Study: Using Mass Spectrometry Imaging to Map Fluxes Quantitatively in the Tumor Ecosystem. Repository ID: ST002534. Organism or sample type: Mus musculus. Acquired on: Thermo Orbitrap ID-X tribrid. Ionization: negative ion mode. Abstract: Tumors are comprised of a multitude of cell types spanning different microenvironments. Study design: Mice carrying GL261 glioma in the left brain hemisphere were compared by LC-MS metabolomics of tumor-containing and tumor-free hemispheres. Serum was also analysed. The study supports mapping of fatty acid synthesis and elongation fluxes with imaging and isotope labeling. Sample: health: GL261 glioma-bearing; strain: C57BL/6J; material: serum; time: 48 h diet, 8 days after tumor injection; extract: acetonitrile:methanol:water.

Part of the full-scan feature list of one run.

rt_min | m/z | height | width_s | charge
13.73 | 100.986 | 9.5e5 | 13 | -
13.73 | 258.914 | 2.7e5 | 30 | -
13.76 | 162.961 | 3.0e6 | 6 | 1
13.83 | 144.976 | 1.8e6 | 19 | 1
13.87 | 228.932 | 5.6e6 | 19 | 1
13.87 | 400.869 | 5.4e6 | 17 | 1
13.87 | 334.897 | 4.9e6 | 17 | 1
13.87 | 162.961 | 3.9e6 | 17 | 1
13.87 | 294.905 | 3.7e6 | 19 | 1
13.87 | 268.925 | 3.7e6 | 19 | 1
13.87 | 188.940 | 3.3e6 | 21 | 1
13.87 | 347.887 | 2.5e6 | 14 | 1
13.87 | 166.958 | 2.2e6 | 23 | 1
13.87 | 144.976 | 1.9e6 | 15 | 1
13.87 | 367.883 | 1.9e6 | 14 | 1
13.87 | 440.862 | 1.5e6 | 17 | 1
13.87 | 100.986 | 1.4e6 | 16 | 1
13.87 | 122.968 | 1.2e6 | 19 | 1
13.87 | 506.833 | 1.2e6 | 17 | 1
13.87 | 612.798 | 8.1e5 | 14 | 1
13.87 | 272.923 | 7.0e5 | 17 | 1
13.87 | 184.969 | 5.2e5 | 19 | -
13.87 | 202.953 | 4.4e5 | 15 | -
13.87 | 824.727 | 4.3e5 | 14 | 1
13.87 | 484.851 | 3.6e5 | 14 | 1
13.87 | 546.826 | 3.2e5 | 17 | 1
13.90 | 164.979 | 3.1e5 | 19 | 1
13.90 | 314.901 | 2.1e5 | 14 | 1
13.97 | 100.986 | 1.1e6 | 9 | 1
13.97 | 78.959 | 1.9e5 | 9 | -
14.01 | 100.986 | 8.7e5 | 9 | 1
14.01 | 122.968 | 7.8e5 | 15 | -
14.04 | 100.986 | 6.6e5 | 9 | -
14.04 | 78.959 | 3.5e5 | 9 | -
14.04 | 89.025 | 2.5e5 | 11 | -
14.04 | 310.878 | 1.6e5 | 9 | -
14.08 | 244.906 | 2.2e5 | 11 | -
14.08 | 204.914 | 1.9e5 | 9 | -
14.12 | 182.932 | 1.9e5 | 11 | -
14.15 | 174.957 | 1.4e6 | 18 | -
14.15 | 116.960 | 4.6e5 | 18 | -
14.15 | 92.035 | 1.9e5 | 20 | -
14.19 | 116.960 | 5.1e5 | 7 | -
14.23 | 156.947 | 1.3e6 | 23 | -
14.23 | 78.959 | 4.8e5 | 14 | -
14.23 | 89.025 | 3.7e5 | 16 | -
14.23 | 212.913 | 3.6e5 | 18 | -
14.23 | 112.986 | 1.8e5 | 18 | -
14.27 | 160.950 | 3.9e5 | 16 | 1
14.27 | 94.981 | 2.9e5 | 25 | 1
14.30 | 78.959 | 4.7e5 | 9 | -
14.34 | 216.926 | 1.7e5 | 18 | -
14.38 | 78.959 | 5.2e5 | 7 | -
14.42 | 89.025 | 3.8e5 | 9 | -
14.42 | 94.981 | 2.6e5 | 9 | -
14.53 | 78.959 | 5.9e5 | 9 | -
14.64 | 78.959 | 5.8e5 | 14 | -
14.64 | 89.025 | 3.9e5 | 18 | -
14.76 | 78.959 | 5.8e5 | 9 | -
14.79 | 216.926 | 2.1e5 | 34 | -
14.79 | 92.035 | 2.1e5 | 63 | -
14.83 | 78.959 | 6.0e5 | 14 | -
14.83 | 89.025 | 4.0e5 | 14 | -
14.83 | 91.022 | 3.0e5 | 50 | -
14.98 | 156.947 | 1.5e6 | 9 | -
14.98 | 78.959 | 5.6e5 | 9 | -
14.98 | 89.025 | 4.0e5 | 9 | -
14.98 | 91.022 | 2.9e5 | 18 | -
15.02 | 216.926 | 1.9e5 | 18 | -
15.06 | 89.025 | 3.9e5 | 16 | -
15.13 | 78.959 | 5.7e5 | 14 | -
15.13 | 89.025 | 4.0e5 | 9 | -
15.25 | 174.957 | 2.2e6 | 70 | -
15.25 | 89.025 | 4.0e5 | 7 | -
15.29 | 156.947 | 1.5e6 | 11 | -
15.29 | 78.959 | 5.6e5 | 7 | -
15.29 | 91.022 | 2.9e5 | 9 | -
15.29 | 92.035 | 2.0e5 | 11 | -
15.29 | 112.986 | 1.8e5 | 11 | -
15.32 | 94.981 | 2.6e5 | 9 | -
15.36 | 78.959 | 5.7e5 | 20 | -
15.40 | 94.981 | 2.6e5 | 18 | -
15.40 | 92.035 | 2.0e5 | 41 | -
15.44 | 91.022 | 3.1e5 | 14 | -
15.63 | 112.986 | 2.0e5 | 13 | -
15.66 | 78.959 | 5.7e5 | 20 | -
15.74 | 156.947 | 1.6e6 | 34 | -
15.74 | 350.922 | 4.2e5 | 88 | -
15.74 | 216.926 | 1.9e5 | 41 | -
15.85 | 156.947 | 1.4e6 | 11 | -
15.85 | 89.025 | 3.8e5 | 11 | -
15.93 | 94.981 | 3.4e5 | 25 | -
